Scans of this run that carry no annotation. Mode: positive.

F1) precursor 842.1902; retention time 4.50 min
160.110	28
293.099	97
294.107	28
302.020	41
303.049	38
347.010	44
349.015	38
609.115	23
638.111	73
639.103	100

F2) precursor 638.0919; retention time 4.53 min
114.044	7
132.061	13
160.047	4
293.096	100
294.105	14
303.109	4
317.095	4
347.014	17

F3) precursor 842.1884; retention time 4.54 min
293.093	100
294.088	17
295.105	10
303.030	12
304.025	9
347.017	44
405.933	9
554.125	8
638.126	16
639.091	9

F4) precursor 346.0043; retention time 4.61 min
97.075	17
99.084	27
111.095	27
112.094	78
132.980	17
145.981	13
171.018	11
258.028	34
302.020	100
303.029	21

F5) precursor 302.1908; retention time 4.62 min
95.086	10
102.009	5
102.089	100
103.089	14
123.112	10
124.126	14
129.977	12
130.060	16
254.263	9

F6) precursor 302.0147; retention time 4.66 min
102.086	100
103.091	12
117.063	12
123.119	10
237.009	6

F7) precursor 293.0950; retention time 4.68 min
89.026	4
101.042	12
102.052	29
114.050	56
115.056	5
132.062	100
133.063	13
160.057	81
293.093	50

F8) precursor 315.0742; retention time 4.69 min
122.072	39
257.082	95
267.946	24
271.073	89
289.068	100
297.244	63

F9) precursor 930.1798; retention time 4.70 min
250.815	47
293.109	68
294.107	47
618.128	33
638.078	29
639.095	94
640.133	38
641.113	100
680.962	38
835.024	47

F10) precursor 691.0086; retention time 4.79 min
113.111	51
293.103	40
346.010	60
347.014	40
348.011	45
545.032	34
603.022	74
604.029	41
630.069	42
647.030	100

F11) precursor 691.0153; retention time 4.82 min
114.105	30
132.056	18
344.995	17
347.010	100
560.032	18
586.005	21
604.008	31
644.020	16
647.022	65
648.022	18

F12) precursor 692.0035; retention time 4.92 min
303.009	51
315.077	34
346.005	34
347.027	71
347.977	36
434.781	34
603.029	35
647.016	100
648.020	94
690.020	56

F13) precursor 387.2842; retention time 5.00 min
97.055	88
105.065	55
109.069	100
112.059	53
131.095	54
180.101	65
271.113	42
289.210	36
327.061	45
383.339	12

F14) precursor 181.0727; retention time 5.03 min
97.962	49
110.064	27
123.927	11
124.046	100

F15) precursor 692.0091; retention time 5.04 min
113.103	38
132.982	23
206.069	28
345.999	39
603.025	51
604.061	29
629.181	27
647.014	100
648.019	48
649.044	27

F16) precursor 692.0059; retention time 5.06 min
120.077	29
132.081	26
305.063	23
345.997	31
347.008	46
573.031	27
585.004	37
603.034	23
604.028	55
647.016	100

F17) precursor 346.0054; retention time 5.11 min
97.073	9
98.083	6
111.085	22
112.096	87
114.978	6
161.980	6
256.029	6
258.023	9
302.019	100
303.020	17

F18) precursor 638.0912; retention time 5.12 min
114.049	7
132.063	17
160.062	4
293.097	100
294.099	19
295.114	4
347.024	12

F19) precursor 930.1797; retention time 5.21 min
160.083	33
293.090	96
294.097	69
294.181	45
295.105	27
523.805	40
639.088	99
640.077	67
641.105	100
736.014	58

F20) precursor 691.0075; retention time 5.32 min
113.101	30
294.962	27
331.959	31
378.002	26
584.991	26
601.010	25
603.019	37
604.024	48
647.016	100
648.012	93

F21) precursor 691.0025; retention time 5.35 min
110.062	23
113.100	64
303.038	28
346.002	24
413.273	21
592.667	23
603.023	32
647.025	100
648.025	55
691.009	23

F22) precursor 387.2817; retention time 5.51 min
91.040	24
101.055	29
116.068	46
120.075	21
142.044	25
271.212	24
307.140	24
325.689	38
330.167	25
387.283	100

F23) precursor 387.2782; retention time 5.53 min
97.062	77
109.060	78
120.077	100
128.071	31
253.199	38
271.188	43
324.057	39
342.179	37
355.049	36
378.185	64

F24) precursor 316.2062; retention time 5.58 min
102.086	95
103.087	15
108.084	5
123.110	6
316.209	100

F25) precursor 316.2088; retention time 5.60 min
102.088	100
103.094	8
115.036	8
123.116	9
316.211	80

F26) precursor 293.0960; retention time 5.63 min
101.043	8
102.050	24
103.046	7
114.051	86
115.990	7
120.110	6
132.064	100
133.062	10
160.062	64
293.099	69

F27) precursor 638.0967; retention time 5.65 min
132.070	11
160.059	4
293.095	100
294.095	12
346.007	14
347.011	8

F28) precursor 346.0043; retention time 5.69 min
97.068	16
111.097	15
112.093	93
113.109	12
129.987	7
166.030	7
258.022	23
302.017	100
303.016	22
346.002	22

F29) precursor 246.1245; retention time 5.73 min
94.058	15
104.045	100
105.051	15
204.129	5
228.107	4

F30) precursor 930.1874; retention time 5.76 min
161.087	31
284.193	37
293.086	47
294.099	100
295.158	32
561.194	27
638.106	52
640.120	51
641.288	30
666.419	33

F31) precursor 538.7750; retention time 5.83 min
104.048	36
120.084	72
129.095	63
302.050	51
344.034	40
346.006	100
347.012	36
470.874	38
484.191	40
497.342	47

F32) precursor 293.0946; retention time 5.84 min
101.043	18
102.051	19
103.074	4
104.081	4
114.053	25
132.063	100
133.074	5
160.058	49
161.068	5
255.806	8

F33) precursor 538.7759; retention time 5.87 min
104.056	44
129.097	100
302.028	31
311.156	23
336.907	19
346.002	20
347.002	33
456.185	21
471.986	22
497.268	31

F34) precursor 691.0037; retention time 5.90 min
276.962	38
303.031	49
335.987	45
346.004	51
347.008	39
540.200	52
603.013	62
647.033	100
649.025	38
691.008	40

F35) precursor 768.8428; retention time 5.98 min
187.062	45
271.115	46
313.114	45
368.437	44
567.335	52
604.500	44
605.730	42
645.320	56
736.977	42
768.850	100

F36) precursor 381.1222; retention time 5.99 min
95.050	21
99.082	24
110.060	32
300.038	19
331.230	27
335.126	21
347.006	42
376.927	23
379.247	22
381.120	100

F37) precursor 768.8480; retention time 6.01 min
120.078	33
149.031	32
297.126	35
313.113	51
442.159	52
481.151	29
530.257	38
575.318	36
676.301	36
768.844	100

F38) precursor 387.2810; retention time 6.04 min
92.058	39
95.075	47
97.062	79
99.942	37
109.061	38
289.206	100
292.132	39
302.022	37
303.015	55
369.035	32

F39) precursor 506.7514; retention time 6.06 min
120.067	60
129.111	100
297.123	71
302.019	63
344.704	58
387.160	57
395.180	76
400.177	55
434.038	55
472.207	68

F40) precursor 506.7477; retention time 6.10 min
104.044	100
129.100	54
215.137	56
345.115	56
346.013	89
347.223	52
433.251	54
477.567	73
498.445	51
498.780	57

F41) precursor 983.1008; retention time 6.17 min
256.719	21
293.085	100
294.092	31
347.014	34
348.024	29
349.150	23
542.057	21
691.007	28
692.009	98
694.019	41

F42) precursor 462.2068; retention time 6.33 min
112.090	67
113.022	26
119.049	27
156.089	31
179.115	28
294.215	26
302.013	91
346.015	100
393.989	26
452.723	31

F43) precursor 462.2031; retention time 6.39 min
113.017	28
113.975	25
119.041	62
131.033	30
131.968	28
170.014	31
317.058	28
346.013	100
350.173	24
462.208	58

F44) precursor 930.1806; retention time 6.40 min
293.097	100
294.109	29
371.040	24
401.066	36
419.905	26
432.186	30
606.177	24
639.098	32
661.995	40
690.961	26

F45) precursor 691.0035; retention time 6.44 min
115.110	24
347.005	40
355.988	25
383.148	25
585.014	25
603.025	64
604.001	29
645.017	25
647.005	100
648.012	50

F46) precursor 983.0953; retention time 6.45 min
293.099	100
294.096	26
295.107	15
347.033	33
416.991	13
558.986	13
603.008	29
690.003	14
691.026	27
839.888	14

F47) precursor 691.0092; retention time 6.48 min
98.059	22
113.110	29
293.095	24
311.092	22
345.994	28
347.012	60
601.013	26
603.018	100
647.011	93
648.048	62

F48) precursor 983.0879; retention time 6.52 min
293.098	100
294.099	42
302.090	28
349.013	25
562.368	26
691.012	56
692.007	92
692.979	62
694.044	66
983.088	51

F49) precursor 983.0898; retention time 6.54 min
293.094	100
294.096	27
347.025	34
485.970	19
499.802	18
604.018	19
605.031	20
692.016	26
693.033	31
694.010	41

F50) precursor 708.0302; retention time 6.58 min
110.069	14
347.014	20
603.017	12
604.035	16
645.016	19
647.014	100
648.019	32
649.025	22
691.012	50
692.019	13

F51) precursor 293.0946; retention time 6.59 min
101.045	20
102.051	27
114.050	41
132.062	100
133.096	12
134.069	6
160.061	82
161.067	18
247.092	7
293.094	54

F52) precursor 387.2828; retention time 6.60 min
95.052	19
97.058	57
109.062	22
283.098	14
331.052	15
345.974	15
347.011	14
355.007	11
367.996	14
387.285	100

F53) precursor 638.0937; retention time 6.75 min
114.052	5
132.064	12
293.096	100
294.093	17

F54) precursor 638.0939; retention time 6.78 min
132.066	14
293.095	100
294.095	12

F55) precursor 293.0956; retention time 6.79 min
101.031	7
102.047	12
114.050	21
115.056	8
118.062	7
129.053	7
132.063	100
159.109	7
160.061	53
293.099	53

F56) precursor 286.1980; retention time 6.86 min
98.099	17
104.048	22
117.049	19
124.832	3
257.066	12
267.820	6
286.199	100

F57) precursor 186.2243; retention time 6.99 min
130.157	100
131.166	11
186.223	31

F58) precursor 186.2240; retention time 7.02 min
128.146	6
130.157	100
131.161	10
186.220	24

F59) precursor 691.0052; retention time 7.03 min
112.100	18
315.071	21
346.011	25
347.009	30
469.479	13
603.030	17
604.035	13
645.024	14
647.022	100
648.033	16

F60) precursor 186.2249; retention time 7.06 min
128.143	6
130.157	100
131.159	11
186.225	20

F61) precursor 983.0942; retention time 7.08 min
293.111	75
294.097	33
302.022	25
445.991	27
525.035	26
603.016	64
607.452	29
647.999	37
692.039	100
983.108	61

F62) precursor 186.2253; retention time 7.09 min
128.141	7
130.157	100
131.161	12
186.225	22

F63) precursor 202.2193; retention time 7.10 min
47.692	18
49.264	5
100.109	90
142.155	100
142.780	4

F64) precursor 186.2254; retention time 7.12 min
128.139	8
130.157	100
131.162	11
186.222	25

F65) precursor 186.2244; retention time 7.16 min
128.143	14
130.156	100
131.160	11
186.224	26

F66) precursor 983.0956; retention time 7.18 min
293.091	100
294.099	31
347.008	86
348.995	32
368.928	31
647.056	31
692.013	63
693.016	49
694.008	35
812.987	33

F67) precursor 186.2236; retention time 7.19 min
128.137	7
130.157	100
131.158	17

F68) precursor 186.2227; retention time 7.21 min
113.975	5
128.140	16
130.158	100
131.158	24

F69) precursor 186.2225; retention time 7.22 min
98.056	4
128.137	6
130.154	100
131.159	21
186.219	57

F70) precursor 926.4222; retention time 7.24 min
110.074	27
120.081	56
132.074	28
293.102	100
312.135	29
320.179	27
374.203	27
391.195	28
580.303	31
638.109	80

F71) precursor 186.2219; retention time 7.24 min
128.138	26
130.037	4
130.155	100
131.163	15
186.221	51

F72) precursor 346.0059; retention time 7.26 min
97.074	24
99.083	19
111.087	34
112.095	87
146.000	12
258.030	24
300.025	11
302.019	100
303.014	21
346.001	15

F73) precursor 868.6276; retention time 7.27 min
129.105	100
346.016	36
357.114	34
373.203	34
441.215	27
447.195	28
537.321	37
588.306	41
687.360	33
691.357	27

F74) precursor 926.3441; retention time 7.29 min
102.047	40
274.102	35
292.163	28
293.094	100
315.073	36
327.223	31
373.207	32
424.211	33
638.095	32
786.429	29

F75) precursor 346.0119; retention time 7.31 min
97.071	63
98.077	19
99.096	14
111.094	27
112.099	100
258.031	65
300.013	14
302.014	93
303.016	21
346.009	10

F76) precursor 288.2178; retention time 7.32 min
84.968	3
85.023	11
95.094	10
102.093	10
269.272	5
288.214	100

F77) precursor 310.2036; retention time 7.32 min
91.045	27
93.067	28
94.062	22
96.933	26
111.065	38
145.901	10
236.856	20
262.795	6
310.208	100

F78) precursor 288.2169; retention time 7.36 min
113.968	13
118.075	4
125.097	3
173.034	9
269.993	9
285.922	3
288.218	100

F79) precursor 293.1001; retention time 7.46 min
87.064	7
101.054	12
108.082	7
114.051	51
120.081	8
132.065	100
134.045	8
160.062	31
161.064	16
293.101	32

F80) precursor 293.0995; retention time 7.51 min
86.053	9
97.066	9
102.060	12
105.098	10
114.053	66
115.967	15
132.064	100
160.056	38
257.184	10
276.126	10

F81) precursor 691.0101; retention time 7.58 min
110.061	26
113.096	20
346.005	48
347.014	21
367.972	25
565.948	20
585.028	27
603.020	68
647.014	100
648.029	36

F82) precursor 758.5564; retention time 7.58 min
105.109	4
110.078	3
124.999	5
184.067	8
271.181	3
315.072	4
346.016	4
402.930	3
666.578	4
758.561	100

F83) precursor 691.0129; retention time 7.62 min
113.098	32
120.074	30
303.024	80
339.968	44
346.023	96
470.926	38
573.019	60
603.034	100
647.018	87
648.021	42

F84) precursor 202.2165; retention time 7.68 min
100.107	100
100.178	7
101.601	4
140.522	10
142.163	50
142.464	9

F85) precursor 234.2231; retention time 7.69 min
91.051	33
102.051	43
106.062	96
117.063	29
120.079	61
133.083	31
136.077	26
137.076	25
148.102	100
179.165	32

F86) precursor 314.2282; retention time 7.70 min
118.059	3
125.052	2
128.059	2
135.123	3
162.813	2
289.046	3
297.121	3
312.213	4
312.324	3
314.230	100

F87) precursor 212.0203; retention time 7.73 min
108.007	78
109.007	100
110.014	44
122.001	44
124.010	31
135.007	63
136.019	64
165.978	41
167.998	25
194.004	26

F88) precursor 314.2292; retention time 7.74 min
93.063	2
102.086	2
107.080	1
109.093	3
135.119	1
269.131	1
287.146	2
297.124	4
312.313	2
314.228	100

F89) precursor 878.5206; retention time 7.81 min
102.050	28
110.069	80
120.080	100
129.100	79
159.087	24
274.098	17
293.102	17
311.198	18
539.271	23
627.344	19

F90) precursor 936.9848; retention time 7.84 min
110.078	65
120.074	100
129.100	59
274.083	35
299.192	32
312.113	30
339.183	31
513.249	29
582.308	37
671.352	32

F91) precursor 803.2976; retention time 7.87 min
102.053	15
103.050	17
110.069	100
112.085	10
117.056	10
119.078	8
120.078	63
129.100	94
284.173	10
719.888	10

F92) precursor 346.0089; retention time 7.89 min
95.053	6
97.069	20
98.071	10
99.082	7
111.086	17
112.098	57
131.975	8
258.037	14
302.019	100
303.029	9

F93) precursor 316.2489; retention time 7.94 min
103.069	26
257.171	96
258.191	37
269.125	31
280.118	41
280.263	42
288.222	41
297.113	37
298.144	36
314.244	100

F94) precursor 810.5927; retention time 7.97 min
104.103	33
110.067	20
124.997	20
129.097	21
345.999	22
366.126	22
377.205	20
592.259	18
775.966	21
810.586	100

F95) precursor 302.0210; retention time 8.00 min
102.948	16
109.960	13
117.058	28
132.058	15
186.138	16
269.089	13
270.096	13
283.181	13
284.108	20
285.121	100

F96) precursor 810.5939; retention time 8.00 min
110.066	21
120.081	47
129.096	36
184.073	18
279.114	15
346.002	16
609.308	17
702.002	16
776.187	19
810.587	100

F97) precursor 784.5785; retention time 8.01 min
104.112	9
108.052	8
124.993	11
129.080	12
184.064	26
325.120	7
427.228	9
604.328	10
751.083	8
784.574	100

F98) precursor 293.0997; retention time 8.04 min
88.035	19
101.045	17
114.083	27
115.957	18
131.969	17
132.067	100
137.092	22
160.059	23
160.109	17
293.099	16

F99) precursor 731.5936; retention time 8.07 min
102.045	12
110.066	16
120.079	12
125.002	31
129.097	11
184.071	25
346.007	33
669.006	13
712.989	23
731.602	100

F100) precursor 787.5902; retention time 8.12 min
101.094	66
110.071	67
124.993	80
168.078	71
309.687	100
441.018	73
643.008	74
647.041	88
691.032	77
703.416	77

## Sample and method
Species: Homo sapiens
Instrument: micrOTOF-Q II
Project: Study on the metabolomics and lipidomics approach of cells infected by SARS-CoV-2 virus
